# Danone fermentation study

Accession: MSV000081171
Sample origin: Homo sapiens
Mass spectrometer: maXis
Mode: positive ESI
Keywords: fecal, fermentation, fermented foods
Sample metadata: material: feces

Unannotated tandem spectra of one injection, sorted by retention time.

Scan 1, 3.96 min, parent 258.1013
strong (>30%): 215.0223 258.1007
medium (5-30%): 105.0333 117.0898 160.9923 163.0757 164.0791 179.0009 197.0116 197.0827 206.0877 209.0672
weak (<5%): 106.0353 118.0938 145.0711 161.9938 191.0587 198.0841 216.0242 233.0308 240.1298 255.0560

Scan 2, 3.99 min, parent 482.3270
strong (>30%): 464.3159 482.3272
medium (5-30%): 363.1986 465.3174 480.3044
weak (<5%): 104.1055 184.0733 184.1146 198.1294 206.0855 227.1310 239.1279 245.1353 258.0985 261.1098 296.1971 311.0573 348.2361 446.3035 466.1670 466.3181 479.2941

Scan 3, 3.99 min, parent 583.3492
strong (>30%): 251.1989 269.2095 270.2155 305.2338
medium (5-30%): 95.0861 159.1188 180.1030 186.1178 195.0876 195.1351 233.1894 234.1902 261.1093 287.2252 296.1008 306.2373 347.1228 393.0591 564.3512 580.3560 581.2581 581.3743

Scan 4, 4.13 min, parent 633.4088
strong (>30%): 246.1318 388.2865 389.2861 633.4127
medium (5-30%): 200.1251 247.0975 315.1323 319.1981 337.0999 365.1400 377.9170 393.3257 443.2149 458.5441 490.3200 497.3327 497.3785 543.3708 544.3931 593.3396 631.3040 631.3790

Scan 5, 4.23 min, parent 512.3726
strong (>30%): 388.2868 510.3557 512.3730
medium (5-30%): 121.1001 125.0964 147.0832 149.1332 173.1336 199.1474 226.0487 251.1674 261.1087 285.2468 293.1893 305.1314 325.1314 343.2354 389.2843 441.2044 470.9884 491.2584 492.3522

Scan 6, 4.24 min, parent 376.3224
strong (>30%): 376.3225
medium (5-30%): 95.0874 99.0816 121.0970 123.1201 136.0733 149.0584 161.0592 163.1476 169.1231 172.8701 192.0737 195.1327 228.8580 249.1867 249.9137 277.1448 277.1863 356.2964 356.7632 359.2974 361.2908

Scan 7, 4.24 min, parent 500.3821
strong (>30%): 261.1096
medium (5-30%): 85.0613 117.0673 117.0908 176.1191 233.0858 262.1180 263.1183 287.1320 297.1822 377.1529 382.3102 437.1776 443.3192 480.2887 483.3585 485.3326 489.7579 497.1993 497.2622 498.1979 498.3167

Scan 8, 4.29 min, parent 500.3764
strong (>30%): 261.1102
medium (5-30%): 105.0299 117.0692 117.0925 131.0858 135.0765 147.1176 153.0869 175.1111 175.1361 195.1111 233.0823 262.1170 283.9193 333.1649 359.1867 419.3289 442.3027 481.3055 483.3544 498.2009 498.3194

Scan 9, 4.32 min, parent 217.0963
strong (>30%): 81.0871 97.1076 105.0331 132.0629 145.0639 147.9901 151.9341 152.0509 160.0381 161.0359 170.0572 172.9427 175.0756 181.1562 188.1106 197.0131 197.1037 198.2157 204.0600 204.0921 211.0677 215.0242

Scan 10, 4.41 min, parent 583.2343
strong (>30%): 523.2139 583.2396
medium (5-30%): 79.0547 83.9987 143.0865 235.0645 261.1536 267.1572 297.1376 299.1328 331.1187 337.1069 345.2082 348.1815 403.1765 463.1983 523.3287 564.2844 565.0939 580.3578 581.3397 581.3972

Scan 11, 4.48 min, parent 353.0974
strong (>30%): 353.1000
weak (<5%): 111.0863 130.0576 131.0355 147.1187 148.0222 159.0574 165.0936 167.1045 183.1136 228.2080 247.0289 253.1776 257.1153 304.1860 323.1725 323.2358 326.3455 337.2817 351.1649 351.2127 351.2741

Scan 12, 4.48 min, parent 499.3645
strong (>30%): 112.0847 261.1102 499.3652
medium (5-30%): 143.0822 143.1068 145.1002 149.1307 169.1003 175.1100 214.1352 226.1612 262.1083 280.2001 435.2763 443.3407 465.2235 481.2986 483.2363 483.3145 496.2735 496.3569 497.3084

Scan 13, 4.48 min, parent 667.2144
strong (>30%): 337.1024 353.0994 354.1032
medium (5-30%): 83.0470 135.0797 189.0481 305.1421 338.1058 351.1804 353.1740 353.2089 375.1439 467.2405 490.3535 664.3868 664.4438 665.3138 665.3623 665.4310
weak (<5%): 169.0876 315.1879 323.1986

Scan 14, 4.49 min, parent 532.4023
strong (>30%): 532.4004
medium (5-30%): 100.0766 107.0876 161.1293 173.1323 213.1627 222.1596 233.0722 249.1492 261.1112 274.2161 301.1426 302.1805 319.1924 411.9115 418.7418 420.2047 475.2700 499.3148 507.2862 529.2139 530.3739

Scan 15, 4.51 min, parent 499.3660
strong (>30%): 112.0880 261.1093 499.3623
medium (5-30%): 95.0845 99.0456 113.0889 133.1017 149.1002 262.1115 293.2883 322.2174 327.1970 331.2023 388.2805 480.3108 484.3807 496.2691 496.3490 497.1918 497.2969 497.3308
weak (<5%): 161.0619

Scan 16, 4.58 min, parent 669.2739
strong (>30%): 337.1052 669.2761
medium (5-30%): 169.1010 227.1438 338.1079 353.1015 429.1875 489.2050 549.2250 609.2595 610.2591 666.3664
weak (<5%): 131.0881 185.0921 185.1324 259.0822 340.2297 353.0508 411.2372 625.2569 633.3826 667.3809

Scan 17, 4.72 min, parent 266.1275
strong (>30%): 89.0199 140.0039 154.0031 163.0078 182.0322 191.0348 208.9961 210.0660 219.0615 254.1413
medium (5-30%): 112.0846 114.0046 131.9780 137.1389 158.0987 163.0762 187.1857 192.0912 201.0475 222.0504 237.0670 238.0755

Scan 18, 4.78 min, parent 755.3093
strong (>30%): 755.3133
medium (5-30%): 117.0728 235.1473 253.1584 313.1820 337.1013 443.2871 455.2136 575.2552 635.2651 695.2899 696.2911
weak (<5%): 129.0680 165.0683 271.1725 303.1715 351.1697 365.1388 367.1625 515.2275 636.2817 752.3765

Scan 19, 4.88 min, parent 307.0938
strong (>30%): 307.0957
medium (5-30%): 87.0434 117.0713 127.1054 134.0951 143.1084 177.0574 178.1186 209.1521 211.0799 225.1039 227.1715 238.1038 245.1626 261.1042 261.1746 262.1800 273.1850 283.0081 291.2011 299.2063 305.1322

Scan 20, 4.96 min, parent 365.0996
strong (>30%): 365.1021
medium (5-30%): 125.0604 211.0914 251.0280 363.2174
weak (<5%): 91.0531 95.0861 145.0551 149.1338 163.1104 180.0341 231.7631 235.2062 243.0981 306.2113 332.3102 332.6780 347.0940 348.1345 348.2732 363.1702 363.3034

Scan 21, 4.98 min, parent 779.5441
strong (>30%): 325.2523 371.2576 389.2686
medium (5-30%): 147.1161 309.2579 326.2563 335.2366 353.2472 354.2490 355.2628 372.2609 373.2710 390.2720 391.2824
weak (<5%): 145.1005 161.1326 199.1480 211.1470 213.1636 307.2421 374.2744 392.2849

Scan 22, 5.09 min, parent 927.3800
strong (>30%): 927.3832
medium (5-30%): 305.1919 807.3438 867.3676 868.3716 923.0135
weak (<5%): 171.1112 219.1010 227.1200 337.2236 365.2151 383.2224 447.2091 567.2613 627.2793 677.9590 687.2953 747.3160 790.9727 924.0252 924.4775 925.0146

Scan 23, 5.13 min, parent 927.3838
strong (>30%): 927.3856
medium (5-30%): 135.0819 305.1899 365.2156 567.2610 747.3162 807.3412 867.3672 868.3674 923.0126 924.0049
weak (<5%): 129.0712 165.0689 182.1081 209.1309 425.2281 507.2311 569.2706 678.9951 687.2999 808.3540 869.3726

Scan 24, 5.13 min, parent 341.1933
strong (>30%): 163.0747 341.1921
medium (5-30%): 105.0343 164.0830 186.2212 259.1735 307.2194 333.8373 339.1120 339.1695 339.2462
weak (<5%): 105.0082 154.1199 185.0099 204.1092 224.0496 229.0603 235.0741 245.1418 286.6843 288.3074 301.1414

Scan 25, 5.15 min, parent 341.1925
strong (>30%): 163.0745 341.1941
medium (5-30%): 105.0318 339.1129
weak (<5%): 81.0691 107.0852 161.1345 164.0785 184.2164 185.1072 186.0643 205.1217 229.0869 253.1986 253.2226 261.2148 269.1391 270.1454 277.2051 279.2271 303.2274 339.2563

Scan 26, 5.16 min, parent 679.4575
strong (>30%): 365.1355 679.4591
medium (5-30%): 337.1054 338.1064 366.1390
weak (<5%): 254.1074 287.2078 321.1107 335.2167 341.1884 363.1249 364.1238 366.0137 373.1778 381.1340 385.2129 437.2137 676.4247 676.4987 677.3149 677.3970 677.4460

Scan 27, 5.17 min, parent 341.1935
strong (>30%): 163.0751 341.1929
medium (5-30%): 105.0324 253.2131 285.1342 339.1083
weak (<5%): 95.0542 161.0614 163.0170 184.2081 193.0983 211.1346 230.0589 243.9984 258.1565 277.1754 286.1340 323.2520 339.1811 339.2087 339.2496 339.2743

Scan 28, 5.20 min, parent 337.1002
strong (>30%): 337.1049
medium (5-30%): 335.2194
weak (<5%): 123.0413 277.2169

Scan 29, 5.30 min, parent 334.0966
strong (>30%): 149.0594
medium (5-30%): 105.0332 150.0630 334.0972
weak (<5%): 197.0130 215.0229

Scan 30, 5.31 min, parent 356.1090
strong (>30%): 149.0596
medium (5-30%): 105.0335 356.1094
weak (<5%): 81.0686 161.1301 197.0088 215.0217 215.1780 285.0621 311.0788

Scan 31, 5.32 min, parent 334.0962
strong (>30%): 149.0593
medium (5-30%): 105.0334 150.0625 334.0964
weak (<5%): 179.0023 197.0120 215.0221

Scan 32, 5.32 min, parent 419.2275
strong (>30%): 123.0093 141.0175 149.0599 159.0304 169.0122 187.0229 215.0174 271.0819 299.1491
medium (5-30%): 124.0095 183.0945 214.8172 243.0887 270.9920 271.1463 272.0792 289.0911 401.3441 417.2053 417.2815 417.3373 419.2338

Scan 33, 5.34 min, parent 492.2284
strong (>30%): 334.0966
medium (5-30%): 105.0337 149.0598 197.0117 215.0224 335.0991 475.1060
weak (<5%): 150.0629 160.9901 179.0027 335.1674 336.0946 371.0785 389.0895 476.1071

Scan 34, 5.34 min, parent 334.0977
strong (>30%): 149.0596
medium (5-30%): 105.0335 150.0632 334.0969
weak (<5%): 197.0135

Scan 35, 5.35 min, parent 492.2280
strong (>30%): 334.0965
medium (5-30%): 105.0330 149.0597 179.0012 197.0117 215.0227 335.1006 371.0809 475.1102
weak (<5%): 150.0636 160.9913 184.0710 267.0529 285.0648 336.0981 389.0918

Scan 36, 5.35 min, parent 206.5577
strong (>30%): 105.0339 179.0022 197.0117
medium (5-30%): 77.0351 81.0675 83.0753 105.0079 106.0361 109.1028 117.0010 126.1410 134.9744 138.0777 148.0834 150.9828 160.9899 165.1154 166.0963 186.0492 194.9278 195.0500 204.0548

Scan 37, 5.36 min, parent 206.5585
strong (>30%): 105.0327
medium (5-30%): 124.0887 165.1121 179.0005 180.0055 195.0508 197.0074 204.0519
weak (<5%): 106.0363 107.0407 146.9733 148.0813 160.9979 164.9488 165.9932 169.0021 172.1168 178.9715 186.0316 194.1110 195.1823 199.9829

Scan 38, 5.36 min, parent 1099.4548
strong (>30%): 1099.4603
medium (5-30%): 417.2407 859.3747 979.4191 1039.4336 1040.4452
weak (<5%): 141.0705 167.0840 169.0974 181.1055 183.0799 261.1798 418.2374 469.0530 477.2588 480.1777 531.3066 799.3521 860.3719 920.3932 980.4213 1041.4481

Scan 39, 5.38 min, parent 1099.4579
strong (>30%): 1099.4589
medium (5-30%): 859.3784 919.3924 979.4336 1039.4225 1040.4348
weak (<5%): 167.0866 175.1127 193.1015 235.1475 337.1030 357.2238 363.3099 477.2564 537.2854 680.3232 799.3480 860.3639 980.4088 1054.8397 1095.5128 1096.5050

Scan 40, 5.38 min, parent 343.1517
strong (>30%): 105.0331 149.0607 163.0748
medium (5-30%): 106.0376 164.0807 212.9845 283.0243 341.3616 343.1484
weak (<5%): 117.0201 125.9415 150.0593 150.9840 163.1503 165.9924 267.0087 270.1434 281.0271 283.9966 286.0977 296.2299 300.1636

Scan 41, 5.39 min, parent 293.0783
strong (>30%): 293.0808
medium (5-30%): 90.0652 97.1021 99.0804 107.0342 109.0631 121.0603 123.1121 126.1031 135.0811 149.0602 151.1117 181.1193 197.0079 228.7376 254.0519 259.1968 271.1308 277.1759 277.2119 281.1435 291.1850

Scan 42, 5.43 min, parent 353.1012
strong (>30%): 233.0782 353.1003
medium (5-30%): 234.0805

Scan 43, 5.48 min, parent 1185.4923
strong (>30%): 1185.4915
medium (5-30%): 1005.4312 1065.4518 1066.4590 1125.4768 1126.4871
weak (<5%): 217.0963 383.2387 503.2753 525.2597 563.2838 825.3616 885.3925 886.3891 945.4195 946.4108 1006.4346 1008.4446 1127.4762 1181.5642 1182.5446 1183.4546

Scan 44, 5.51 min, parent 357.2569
strong (>30%): 357.2596
medium (5-30%): 163.0768 197.1179 249.0646
weak (<5%): 97.0137 108.0920 135.1286 149.1328 150.0966 156.9762 160.0378 174.9441 179.1066 181.1587 188.1937 209.1815 221.9940 267.0716 304.2458 333.1141 339.2607 355.2798

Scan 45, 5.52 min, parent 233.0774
strong (>30%): 233.0787
medium (5-30%): 101.0249 102.0266 158.0901
weak (<5%): 103.0277 103.9541 131.0793 157.0764 159.0908 179.1093 183.1321 191.0641 197.0105 200.0489 205.1092 209.1094 217.0689 218.0742 229.1377

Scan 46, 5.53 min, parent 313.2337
strong (>30%): 149.0593 313.2361
medium (5-30%): 105.0328 150.0624 293.2117
weak (<5%): 141.1276 237.2207 279.2290 294.2090

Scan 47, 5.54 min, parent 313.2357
strong (>30%): 149.0592 313.2345
medium (5-30%): 105.0332 293.2106
weak (<5%): 150.0583 279.2300 294.2162

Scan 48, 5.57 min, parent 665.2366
strong (>30%): 337.1061 351.1208
medium (5-30%): 338.1090 352.1232
weak (<5%): 353.1284

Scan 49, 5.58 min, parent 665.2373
strong (>30%): 337.1051 351.1198
medium (5-30%): 338.1068 352.1234
weak (<5%): 353.1270

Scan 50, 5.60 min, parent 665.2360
strong (>30%): 337.1039 351.1214
medium (5-30%): 338.1081 352.1216
weak (<5%): 339.1096 351.0673 353.1278

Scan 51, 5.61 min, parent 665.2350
strong (>30%): 337.1047 351.1198
medium (5-30%): 338.1071 352.1238 663.4275
weak (<5%): 335.1272

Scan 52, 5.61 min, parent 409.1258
strong (>30%): 409.1223
medium (5-30%): 142.1270 149.0599 209.1374 225.9639 257.0461 293.2272 296.2308 330.1852 363.9139 376.7947 389.3174 393.2879 403.2014 406.6669 407.1430 407.3416
weak (<5%): 100.0690 159.1148 160.9892 312.2173 400.7597

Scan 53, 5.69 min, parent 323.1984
strong (>30%): 136.9996 211.0711
medium (5-30%): 138.0027 155.0096 193.0610 267.1358 323.1985
weak (<5%): 105.0301 109.0030 197.0087 212.0733 249.1200 268.1358 313.0884

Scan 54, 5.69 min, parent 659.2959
strong (>30%): 345.1808
medium (5-30%): 289.1141 337.1042 346.1864
weak (<5%): 83.0860 89.0568 137.0004 165.0528 177.1079 206.1961 295.2300 343.2290 656.3630

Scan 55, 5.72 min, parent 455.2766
strong (>30%): 155.0108 173.0204 229.0461 455.2804
medium (5-30%): 97.1006 98.9826 207.2097 381.2376
weak (<5%): 83.0849 109.0968 137.1349 156.0118 175.1554 205.1225 208.1666 230.0526 283.2607 382.2423 383.2496 437.2810 453.3030 453.3550

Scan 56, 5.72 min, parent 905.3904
strong (>30%): 905.3957
medium (5-30%): 100.0188 119.0842 145.1120 167.0832 209.1341 267.1368 291.1139 337.1064 357.2056 377.1709 381.2456 451.2813 530.2864 545.2593 654.7632 665.3070 785.3569 795.4135 845.3644 846.3671 903.5455

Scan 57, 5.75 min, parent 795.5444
strong (>30%): 795.5447
weak (<5%): 117.0920 184.0783 197.1852 201.1216 213.1087 285.1099 337.1073 338.1049 347.1613 395.2333 424.2467 453.2974 454.3162 477.2581 478.2588 748.4446 791.5841 793.3866 793.4465 793.4781 793.9907

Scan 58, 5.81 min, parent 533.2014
strong (>30%): 362.1278
medium (5-30%): 105.0334 163.0753 363.1319 503.1375 504.1393
weak (<5%): 164.0783 179.0034 197.0120 215.0228 521.1482

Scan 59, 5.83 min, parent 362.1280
strong (>30%): 105.0336 163.0749
medium (5-30%): 164.0783 362.1271
weak (<5%): 106.0369 165.0796 179.0052 215.0212

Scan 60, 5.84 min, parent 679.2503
strong (>30%): 337.1044 365.1356
medium (5-30%): 338.1078 366.1385
weak (<5%): 339.1097 676.4020 676.9036 677.4082

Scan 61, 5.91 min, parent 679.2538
strong (>30%): 337.1044 365.1356
medium (5-30%): 338.1061 366.1395
weak (<5%): 335.2228 367.1431 676.4056

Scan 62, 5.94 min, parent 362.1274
strong (>30%): 163.0750
medium (5-30%): 105.0331 164.0789 362.1280
weak (<5%): 215.0223 301.1094

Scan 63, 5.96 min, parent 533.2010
strong (>30%): 362.1285
medium (5-30%): 105.0331 163.0748 197.0122 363.1307 399.1111 503.1385 521.1478
weak (<5%): 149.0600 160.9906 164.0788 179.0018 215.0224 301.1090 364.1267 381.1004 504.1394
